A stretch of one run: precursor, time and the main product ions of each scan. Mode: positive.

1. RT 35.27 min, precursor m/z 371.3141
ProductMz	Abund
260.3141	999
259.2716	667
242.2800	324
147.0856	262
129.1190	259
355.4308	200
336.3729	110
330.3271	91
111.1344	79
148.0665	77
356.2980	66
312.3759	48
315.3402	36
327.2666	32

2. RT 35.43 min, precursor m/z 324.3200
ProductMz	Abund
306.7812	999
279.3055	503
165.0936	312
254.2926	278
290.0561	217
151.1923	183
135.1208	177
205.2448	123
185.1441	106
166.1137	83
171.0635	80
296.3264	78
153.1470	77

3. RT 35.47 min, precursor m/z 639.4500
ProductMz	Abund
255.2646	999
621.5679	115
256.2606	112
583.5181	81
228.2711	80
503.4919	64
581.7031	60
384.9200	48
579.6376	39
406.9037	37
622.5420	34
376.8006	33
576.5757	30
525.8611	28

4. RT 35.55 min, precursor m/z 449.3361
ProductMz	Abund
389.4562	999
430.9510	401
393.4714	278
432.4769	273
123.1671	231
109.1217	224
390.3133	151
417.4712	135
421.6725	125
365.2650	102
281.2850	101
323.3116	91
433.3442	89
295.3206	80

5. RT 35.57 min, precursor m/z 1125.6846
ProductMz	Abund
1040.9961	999
1062.8636	750
1067.7341	642
1107.8236	637
1108.8899	583
1040.1641	474
723.7164	444
631.1165	410
1007.0464	340
798.8512	339
727.7239	309
820.9030	301
987.0948	291
852.7034	278

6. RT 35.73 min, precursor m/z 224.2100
ProductMz	Abund
124.1060	999
167.2051	395
206.2278	196
125.0229	162
207.2557	126
153.1579	100
182.2090	85
127.0987	71
164.1782	69
126.1197	55
196.2513	53
179.0658	34
208.1718	26
155.2007	26

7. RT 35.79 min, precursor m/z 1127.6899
ProductMz	Abund
1042.9241	999
1119.2169	491
1083.9176	439
1074.1946	419
1070.0956	419
1085.3386	396
1111.7377	389
1067.6592	383
767.6963	228
1095.9286	212
761.5365	208
817.7216	196
759.8990	182
823.4034	182

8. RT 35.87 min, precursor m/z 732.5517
ProductMz	Abund
184.1295	999
714.8595	141
715.7546	139
672.3966	56
714.0054	51
591.7672	47
647.6742	36
687.8795	35
697.9136	33
641.5676	28
674.6943	28
700.7722	27
648.6853	25
688.7891	22

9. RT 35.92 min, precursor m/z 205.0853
ProductMz	Abund
149.1096	999
163.0861	452
135.1556	393
134.1378	264
177.1215	153
98.0902	139
198.8412	127
147.1058	121
76.0791	105
105.1438	83
104.1414	82
172.1747	71
118.1158	64
164.0435	58

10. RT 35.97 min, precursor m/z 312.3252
ProductMz	Abund
276.3477	999
295.2755	985
253.3141	828
252.2105	766
254.2894	602
256.3197	442
270.3290	430
266.3244	365
194.1927	361
167.0694	334
109.9740	316
165.1660	274
160.9623	246
156.1739	243

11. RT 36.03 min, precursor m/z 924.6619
ProductMz	Abund
227.2000	999
171.1375	186
283.2626	185
111.0438	23

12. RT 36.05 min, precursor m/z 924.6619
ProductMz	Abund
227.2736	999
907.9062	179
228.1090	41
906.6554	35
839.8430	33

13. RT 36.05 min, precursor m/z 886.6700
ProductMz	Abund
227.2000	999
228.2034	613
229.2060	143
799.5209	24

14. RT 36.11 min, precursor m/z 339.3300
ProductMz	Abund
279.3148	999
111.1372	791
304.3761	446
137.1720	424
209.2661	338
195.2398	322

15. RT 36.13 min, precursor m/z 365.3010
ProductMz	Abund
347.4302	999
309.3421	178
239.1113	107
225.2450	93
348.3176	82
319.3923	74
109.1230	70
183.1930	69
281.3492	68
249.3141	44
277.3000	36
235.2799	35
95.1192	35
333.4139	34

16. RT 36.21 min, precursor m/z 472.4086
ProductMz	Abund
455.5363	999
454.7373	877
386.3857	417
248.2786	195
454.0007	186
387.3906	171
437.4329	170
412.6591	160
417.4849	154
346.3789	148
415.4153	123
426.8096	71
430.7357	66
429.6707	56

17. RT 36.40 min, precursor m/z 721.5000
ProductMz	Abund
184.0729	999
459.0553	72
607.3917	59
235.9131	57
417.2949	56
295.1456	56
188.9774	51
338.3934	51
422.0730	50
296.1679	50
551.4899	50
365.4497	49
656.2361	48
451.5496	48

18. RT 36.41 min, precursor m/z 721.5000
ProductMz	Abund
703.7253	999
606.8325	823
663.6682	711
184.1878	623
702.6935	520
623.7770	492
704.7670	365
661.5955	349
597.7814	327
712.4717	257
633.7595	255
619.9813	253
591.8047	228
636.5453	215

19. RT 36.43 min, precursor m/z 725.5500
ProductMz	Abund
629.5211	999
631.5278	404
605.5432	179
542.4865	156
517.3999	108
666.4672	102
715.8799	74
695.6099	72
429.4674	66
514.8083	65
384.4123	62
184.1924	59
474.0972	58
242.1888	57

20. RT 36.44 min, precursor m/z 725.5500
ProductMz	Abund
629.6816	999
631.7242	416
630.7587	101
627.6568	82
666.7594	52
708.4659	26
707.4753	23
692.7679	22

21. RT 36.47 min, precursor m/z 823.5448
ProductMz	Abund
805.7914	999
764.8177	582
638.9099	389
287.1245	227
763.6888	216
787.8335	216
780.0034	200
718.2013	190
814.8009	177
765.9268	177
780.9359	167
806.6091	162
738.6688	156
667.7694	154

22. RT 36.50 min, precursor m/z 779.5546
ProductMz	Abund
761.8444	999
681.9711	546
720.6260	308
664.6980	208
721.7367	183
535.1896	180
762.8059	176
719.6129	174
749.6489	171
576.7084	166
736.5573	163
656.7689	162
655.8146	161
633.7960	159

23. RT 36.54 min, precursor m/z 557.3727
ProductMz	Abund
501.4539	999
445.4356	115
502.1922	53
539.5950	29

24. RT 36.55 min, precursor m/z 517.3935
ProductMz	Abund
431.4694	999
487.5762	446
461.4853	238
364.3974	219
499.5309	102
362.3752	77
363.4058	63
432.1284	61
390.4405	47
444.5185	29
500.5665	22

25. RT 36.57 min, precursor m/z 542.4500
ProductMz	Abund
456.5062	999
524.6144	234
486.4871	197
525.5312	181
431.5262	113
430.4456	107
507.4996	95
413.5096	86
387.4697	80
457.4378	55
497.5392	41
495.3991	41
482.5158	39
470.6516	36

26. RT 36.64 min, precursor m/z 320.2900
ProductMz	Abund
264.3080	999
301.6816	633
206.9717	400
251.9137	386
274.3237	308
207.9116	275
288.8639	264
238.2432	262
137.1231	245
293.2161	174
259.1866	153
180.1825	145
143.1178	128
97.1166	126

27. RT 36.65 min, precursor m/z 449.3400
ProductMz	Abund
432.4049	999
430.7151	533
373.3572	423
109.1347	413
393.3997	408
405.4810	364
364.4039	328
375.3785	315
404.4950	291
193.1987	252
433.2954	239
331.3514	189
371.7593	175
419.7332	165

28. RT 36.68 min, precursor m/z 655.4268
ProductMz	Abund
637.7060	999
599.5211	627
581.6992	416
595.6719	395
597.6439	370
638.7239	338
619.7490	282
543.8904	256
636.7773	250
563.7645	225
544.6119	201
505.5197	191
468.3119	189
649.3116	186

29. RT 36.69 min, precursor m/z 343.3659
ProductMz	Abund
259.2049	999
299.3141	542
261.3125	381
147.0316	368
311.0102	367
109.1008	364
284.7327	355
318.9211	355
170.8225	348
275.1299	339
105.0707	327

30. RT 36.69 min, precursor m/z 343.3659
ProductMz	Abund
326.3741	999
302.3308	480
283.1292	375
199.1112	341
200.0851	239
334.1817	232
280.2967	225
328.2073	183
308.7397	170
235.0939	163
313.3427	159
143.1318	158
95.0994	140
337.8079	140

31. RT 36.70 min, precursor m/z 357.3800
ProductMz	Abund
339.3492	999
245.3063	271
313.2291	198
287.3483	156
322.1554	115
203.1568	112
340.3477	112
189.2058	96
215.2492	77
283.1421	76
133.0553	70
348.8280	66
135.0328	65
113.1429	59

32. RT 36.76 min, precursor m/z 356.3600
ProductMz	Abund
300.3561	999
296.3022	123
310.3237	74
301.0769	61
268.1744	48
267.2639	41
269.2358	40
244.3042	35
311.3107	32
217.2037	31
298.2414	29
303.0599	23
176.2181	22
324.3858	22

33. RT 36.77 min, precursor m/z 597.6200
ProductMz	Abund
579.5487	999
489.4782	348
505.4979	347
487.5245	216
251.2044	85
341.2227	84
475.4663	84
383.4559	59
580.6481	55
201.1456	32
249.2481	25
365.4398	20

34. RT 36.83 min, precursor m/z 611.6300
ProductMz	Abund
356.2709	999
355.2653	800
357.2791	552
593.6176	129
594.5045	91
579.3599	54
221.2239	54
555.6245	51
578.4363	50
372.3813	47
553.4717	44
371.3815	43
281.3315	42
551.7100	39

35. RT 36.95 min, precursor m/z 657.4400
ProductMz	Abund
639.4611	999
640.6714	585
537.7061	438
599.4467	343
559.7291	275
597.2596	246
598.3990	185
600.6451	141
611.7827	131
544.8780	128
621.6209	128
507.4294	123
571.9184	118
612.6753	105

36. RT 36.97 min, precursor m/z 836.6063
ProductMz	Abund
227.2622	999
819.7527	252
227.9232	141
487.4988	50
531.5251	23
777.8220	22

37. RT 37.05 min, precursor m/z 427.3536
ProductMz	Abund
371.4402	999
408.6540	806
301.3733	750
183.2374	544
410.7111	515
370.4559	322
395.4578	292
385.3390	213
342.7372	201
297.2101	191
270.0900	155
397.6691	140
233.2147	131
247.2126	119

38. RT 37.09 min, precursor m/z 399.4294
ProductMz	Abund
299.3200	999
199.2469	140
357.4351	124
382.4683	96
300.2322	90
315.3079	34
340.6668	31
217.2248	29
271.1148	25
301.3304	21

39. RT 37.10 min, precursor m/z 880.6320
ProductMz	Abund
227.2000	999
283.2626	163
171.1375	157
111.0437	27

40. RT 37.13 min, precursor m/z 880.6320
ProductMz	Abund
863.9170	999
862.9216	340
793.7518	149
513.5530	95
821.2617	78
849.4763	65
531.5200	65
431.4657	61
377.4173	61
681.7028	59
695.9235	59
844.6974	58
795.8647	56
587.6505	55

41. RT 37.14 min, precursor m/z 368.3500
ProductMz	Abund
368.3541	999
350.3408	821
323.3299	149
322.3463	68
340.3569	54
270.3150	32
98.0599	25
109.1010	23

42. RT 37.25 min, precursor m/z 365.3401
ProductMz	Abund
113.0595	999
109.1010	736
123.1166	664
137.1321	639
365.3366	516
151.1477	509
95.0854	456
137.0957	366
294.2785	345
123.0801	318
97.1010	318
127.0750	298
165.1633	284
155.1062	250

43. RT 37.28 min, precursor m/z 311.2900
ProductMz	Abund
111.1498	999
95.1071	978
135.1747	874
195.8757	637
163.2107	557
177.1505	498
183.1490	491
226.2887	460
125.1515	409
197.2107	404
211.2578	350
269.3396	332
155.0262	311

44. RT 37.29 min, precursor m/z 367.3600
ProductMz	Abund
123.1426	999
149.1718	959
311.3505	814
109.1148	753
137.1786	640
125.1534	598
151.1838	523
121.1117	390
205.2511	359
153.1866	356
269.2916	300
213.2539	219
339.4099	217
83.1198	203

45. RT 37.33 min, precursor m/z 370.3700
ProductMz	Abund
329.2281	999
118.0239	470
195.2128	246
328.3407	217
295.2197	182
225.1670	134
324.6607	115
284.9128	107
286.3557	102
309.8012	94
288.2680	78
356.4088	75
205.1620	62
168.1203	59

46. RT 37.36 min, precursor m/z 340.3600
ProductMz	Abund
296.3557	999
284.3290	180
281.3142	154
268.3320	119
116.1104	89
324.9983	89
141.0445	81
280.3290	80
95.1010	74
282.3392	74
211.2249	72
109.1430	72
140.1496	55
313.9818	54

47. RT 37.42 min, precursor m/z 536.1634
ProductMz	Abund
299.0611	999
281.0506	549
149.0446	476
415.0356	428
344.9755	214
167.0551	166
359.0279	145
221.0839	104
223.0630	99
341.0167	67
239.0943	61
225.0421	37
503.1066	26
326.9636	24

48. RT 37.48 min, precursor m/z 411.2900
ProductMz	Abund
393.4284	999
355.3976	418
327.3845	183
394.4023	150
217.2683	113
369.3480	106
299.3490	80
312.3750	47
367.6848	45
293.3503	40
391.8238	40
339.4164	39
193.2268	39
350.3831	38

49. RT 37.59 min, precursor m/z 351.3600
ProductMz	Abund
333.7120	999
165.1997	906
309.3330	784
139.1662	725
142.1203	627
180.1405	616
181.2128	538
112.1469	513
138.1503	468
194.2046	447
225.2190	406
308.3740	398
269.3177	330

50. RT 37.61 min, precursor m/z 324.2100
ProductMz	Abund
306.3751	999
242.2964	939
279.2835	788
225.2332	142
266.3151	119
264.2893	90
280.2425	88
179.1690	69
142.1840	69
168.9823	56
95.0160	52
209.1668	44
294.3680	44
135.1031	40

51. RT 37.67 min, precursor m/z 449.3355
ProductMz	Abund
431.4732	999
432.2556	129
413.4484	117
391.3345	116
151.1641	55
433.2347	55
393.3931	53
375.4472	48
177.1708	38
364.9216	31
361.4154	29
109.0700	28
327.3897	28
363.8126	26

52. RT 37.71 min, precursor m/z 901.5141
ProductMz	Abund
641.8254	999
575.7817	806
883.8048	498
716.8684	405
781.8716	296
816.6599	268
782.8311	171
815.0315	153
841.7015	143
882.9541	122
866.5812	84
884.7615	83
535.6863	79
843.6700	77

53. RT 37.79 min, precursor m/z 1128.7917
ProductMz	Abund
255.2837	999
1112.0854	276
227.2613	170
256.0353	87
1111.1230	61
299.3119	55
359.1878	46
885.8939	44
603.6580	32
271.3053	25
393.3806	20
857.9105	20

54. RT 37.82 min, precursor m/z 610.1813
ProductMz	Abund
285.0088	999
355.0686	931
299.0609	482
221.0835	474
149.0444	404
239.0940	334
281.0504	244
400.9836	185
344.9752	170
418.9942	165
167.0549	145
415.0357	78
486.4261	75
225.0422	72

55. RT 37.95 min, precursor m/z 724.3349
ProductMz	Abund
625.7504	999
706.7224	723
626.7328	532
599.7783	415
681.8876	232
707.6945	226
639.5612	165
600.7748	160
705.7565	148
604.7825	141
603.8270	110
665.6907	99
184.1844	88
663.7467	87

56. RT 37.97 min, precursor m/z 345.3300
ProductMz	Abund
93.0827	999
327.3840	730
75.0738	155
328.3760	89
289.3168	54
169.2137	50
113.1152	34
201.2218	34
285.3214	33
252.8658	32
309.3620	31
213.1858	26
287.1800	25
303.3423	25

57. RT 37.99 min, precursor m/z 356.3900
ProductMz	Abund
339.3642	999
324.3773	266
103.1386	231
298.3264	172
295.3245	166
293.3279	126
228.2239	101
340.0338	74
109.1506	73
320.3431	70
347.3382	66
325.1912	64
268.2188	55
126.1469	54

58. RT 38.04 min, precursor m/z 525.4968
ProductMz	Abund
255.1195	999
355.9279	528
268.3003	406
296.3276	306
350.9491	246
197.1149	208
288.1587	197
331.9249	191
124.8733	171
139.0712	162
200.9852	159
346.0958	149

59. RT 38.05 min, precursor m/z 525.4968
ProductMz	Abund
507.7140	999
508.7498	454
467.5592	282
506.8995	237
465.4969	219
489.5669	168
255.2336	167
469.5346	141
479.8141	116
441.4518	113
493.5939	108
495.7293	86
510.0880	79
481.5280	76

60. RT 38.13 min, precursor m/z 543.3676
ProductMz	Abund
525.5602	999
487.5088	441
526.4785	331
498.4944	324
524.6426	237
483.5123	152
485.5035	138
497.5793	127
469.2965	118
507.6729	108
480.4108	102
508.5570	89
417.4689	70
427.5084	68

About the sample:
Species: Homo sapiens
Acquired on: LTQ Orbitrap Velos
Sample: method: lipidomics LC-MS/MS positive mode, HSS T3 column, LTQ Orbitrap Velos; treatment: icMERS-CoV infection; material: primary human airway epithelial cells; time: 36 h
Data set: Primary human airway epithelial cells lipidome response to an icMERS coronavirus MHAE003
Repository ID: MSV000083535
